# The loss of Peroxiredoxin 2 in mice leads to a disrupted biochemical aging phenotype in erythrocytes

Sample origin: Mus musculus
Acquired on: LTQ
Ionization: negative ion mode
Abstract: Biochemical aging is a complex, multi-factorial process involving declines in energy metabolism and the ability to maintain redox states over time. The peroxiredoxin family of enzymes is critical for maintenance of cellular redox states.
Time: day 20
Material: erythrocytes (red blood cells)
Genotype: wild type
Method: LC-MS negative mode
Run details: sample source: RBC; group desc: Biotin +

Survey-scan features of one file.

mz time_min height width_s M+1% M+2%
118.2 5.50 4.4e3 4 - -
142.3 5.50 4.0e3 8 - -
682.9 5.50 3.3e3 2 - -
919.5 5.50 3.3e3 2 - -
693.1 5.50 2.9e3 5 - -
424.1 5.51 8.5e3 5 - -
660.3 5.51 7.9e3 4 - -
207.2 5.51 7.8e3 5 - -
225.2 5.51 7.3e3 2 - -
835.3 5.51 6.8e3 4 - -
903.7 5.51 6.7e3 2 - -
721.2 5.51 6.1e3 3 - -
485.0 5.51 4.9e3 2 - -
777.3 5.51 4.7e3 2 - -
652.8 5.51 4.1e3 4 - -
567.5 5.51 3.7e3 9 - -
502.3 5.51 3.3e3 4 - -
267.3 5.51 1.1e4 2 - -
659.7 5.51 9.1e3 3 - -
429.2 5.51 7.2e3 4 - -
274.3 5.51 6.7e3 3 - -
289.2 5.51 5.3e3 2 - -
656.5 5.51 5.1e3 5 - -
627.7 5.51 4.6e3 4 - -
577.2 5.51 3.6e3 3 - -
754.0 5.51 2.8e3 4 - -
499.0 5.51 2.7e3 2 - -
613.8 5.51 2.7e3 5 - -
399.3 5.52 1.2e4 7 - -
562.9 5.52 1.1e4 2 - -
396.4 5.52 9.9e3 2 - -
278.3 5.52 7.5e3 5 - -
646.0 5.52 5.7e3 7 - -
665.7 5.52 5.6e3 3 - -
470.6 5.52 4.5e3 3 - -
588.7 5.52 4.3e3 2 - -
434.4 5.52 4.2e3 6 - -
572.1 5.52 3.6e3 3 - -
130.4 5.52 3.0e3 3 - -
189.2 5.53 9.9e3 7 - -
400.4 5.53 9.2e3 3 - -
410.4 5.53 7.7e3 2 - -
819.5 5.53 7.2e3 2 - -
792.5 5.53 6.6e3 1 - -
902.8 5.53 5.8e3 4 - -
126.1 5.53 4.6e3 3 - -
905.7 5.53 4.4e3 3 - -
220.3 5.53 3.2e3 5 - -
680.8 5.53 2.9e3 3 - -
697.1 5.53 2.8e3 3 - -
622.5 5.53 1.0e4 1 - -
605.5 5.53 6.3e3 3 - -
720.6 5.53 5.5e3 5 - -
139.2 5.53 4.9e3 15 - -
618.0 5.53 4.9e3 5 - -
527.3 5.53 3.8e3 2 - -
176.2 5.53 3.7e3 23 - -
772.7 5.53 3.4e3 2 - -
196.2 5.53 2.1e3 1 - -
813.4 5.53 1.9e3 5 - -
327.3 5.54 1.2e4 5 - -
464.5 5.54 9.2e3 8 - -
845.4 5.54 8.0e3 3 - -
294.2 5.54 5.9e3 2 - -
384.4 5.54 5.9e3 5 - -
651.5 5.54 5.0e3 7 - -
170.3 5.54 4.4e3 17 - -
843.7 5.54 4.2e3 5 - -
674.6 5.54 3.5e3 4 - -
237.2 5.54 3.0e3 6 - -
799.7 5.54 2.9e3 5 - -
140.3 5.54 2.3e3 3 - -
459.4 5.55 1.2e4 6 - -
397.2 5.55 1.0e4 5 - -
461.4 5.55 9.8e3 3 - -
342.8 5.55 9.1e3 1 - -
348.4 5.55 8.0e3 2 - -
383.4 5.55 7.9e3 7 - -
588.5 5.55 7.5e3 3 - -
645.6 5.55 6.2e3 11 - -
421.3 5.55 6.1e3 3 - -
562.6 5.55 6.0e3 2 - -
374.4 5.55 5.2e3 7 - -
715.9 5.55 5.0e3 3 - -
398.3 5.55 4.5e3 3 - -
641.4 5.55 4.2e3 6 - -
702.9 5.55 3.8e3 4 - -
673.4 5.55 3.8e3 3 - -
260.3 5.55 3.6e3 3 - -
537.6 5.55 2.6e3 3 - -
426.8 5.55 1.2e4 2 - -
846.5 5.55 9.5e3 5 - -
394.3 5.55 7.3e3 3 - -
556.4 5.55 6.0e3 3 - -
630.4 5.55 5.9e3 3 - -
456.6 5.55 5.4e3 4 - -
443.2 5.55 5.2e3 6 - -
663.6 5.55 4.7e3 4 - -
514.6 5.55 3.4e3 4 - -
565.5 5.55 2.9e3 2 - -
392.5 5.56 1.0e4 6 - -
422.4 5.56 7.0e3 2 - -
520.3 5.56 6.4e3 6 - -
457.6 5.56 5.4e3 3 - -
904.8 5.56 5.3e3 2 - -
209.2 5.56 5.1e3 3 - -
388.2 5.56 3.9e3 4 - -
308.4 5.56 7.7e3 3 - -
174.3 5.56 7.5e3 3 - -
432.6 5.56 5.4e3 2 - -
324.3 5.56 5.1e3 4 - -
512.4 5.56 5.1e3 4 - -
583.6 5.56 4.9e3 3 - -
750.5 5.56 4.6e3 5 - -
708.3 5.56 4.5e3 3 - -
494.4 5.56 3.7e3 3 - -
412.5 5.56 3.5e3 3 - -
668.6 5.56 2.6e3 4 - -
307.3 5.57 1.2e4 3 - -
525.3 5.57 1.1e4 2 - -
732.7 5.57 6.8e3 3 - -
546.2 5.57 6.0e3 5 - -
258.3 5.57 6.0e3 3 - -
503.4 5.57 5.4e3 7 - -
594.3 5.57 5.1e3 5 - -
245.0 5.57 4.8e3 2 - -
424.5 5.57 4.7e3 2 - -
693.3 5.57 4.1e3 3 - -
464.9 5.57 4.1e3 3 - -
768.4 5.57 3.9e3 3 - -
226.2 5.57 3.5e3 2 - -
471.3 5.58 7.4e3 2 - -
622.6 5.58 7.1e3 3 - -
343.4 5.58 6.7e3 3 - -
691.3 5.58 5.7e3 2 - -
296.5 5.58 5.6e3 3 - -
623.6 5.58 4.8e3 4 - -
580.1 5.58 4.7e3 5 - -
418.1 5.58 4.0e3 4 - -
635.9 5.58 3.9e3 2 - -
694.2 5.58 3.6e3 5 - -
235.1 5.58 2.8e3 5 - -
262.3 5.58 2.1e3 4 - -
844.3 5.58 1.0e4 3 - -
518.5 5.58 7.8e3 7 - -
436.4 5.58 7.3e3 3 - -
660.7 5.58 6.3e3 6 - -
887.2 5.58 5.7e3 7 - -
655.2 5.58 4.4e3 2 - -
477.5 5.59 1.0e4 6 - -
843.2 5.59 7.1e3 3 - -
847.3 5.59 6.3e3 3 - -
463.6 5.59 5.4e3 9 - -
443.5 5.59 5.2e3 6 - -
455.6 5.59 5.1e3 4 - -
733.8 5.59 4.6e3 1 - -
804.1 5.59 3.0e3 4 - -
552.2 5.60 9.0e3 1 - -
599.3 5.60 8.7e3 4 - -
569.8 5.60 6.9e3 2 - -
690.8 5.60 6.3e3 5 - -
805.5 5.60 6.0e3 4 - -
870.2 5.60 4.9e3 5 - -
544.6 5.60 4.7e3 4 - -
292.4 5.60 4.6e3 7 - -
490.4 5.60 3.8e3 4 - -
538.9 5.60 3.7e3 3 - -
751.4 5.60 3.5e3 7 - -
891.5 5.60 4.8e3 2 - -
678.3 5.60 4.6e3 5 - -
772.7 5.60 4.5e3 9 - -
661.6 5.61 1.2e4 3 - -
439.4 5.61 1.2e4 6 - -
334.6 5.61 9.6e3 3 - -
662.6 5.61 9.6e3 10 - -
323.0 5.61 6.4e3 3 - -
487.2 5.61 4.9e3 4 - -
140.2 5.61 4.8e3 2 - -
742.4 5.62 1.1e4 2 - -
338.6 5.62 8.7e3 4 - -
361.3 5.62 7.7e3 3 - -
483.5 5.62 7.6e3 5 - -
665.5 5.62 7.5e3 7 - -
670.3 5.62 6.3e3 3 - -
261.3 5.62 8.8e3 3 - -
493.4 5.62 7.5e3 7 - -
812.0 5.62 7.5e3 4 - -
432.2 5.62 7.0e3 4 - -
142.2 5.62 6.3e3 5 - -
239.2 5.62 6.2e3 5 - -
272.4 5.62 5.8e3 8 - -
521.6 5.62 5.1e3 5 - -
780.6 5.62 3.9e3 5 - -
799.5 5.62 3.5e3 5 - -
433.4 5.63 1.2e4 2 - -
150.3 5.63 1.2e4 2 - -
863.2 5.63 6.8e3 4 - -
337.1 5.63 6.6e3 3 - -
168.2 5.63 6.5e3 10 - -
626.6 5.63 5.8e3 3 - -
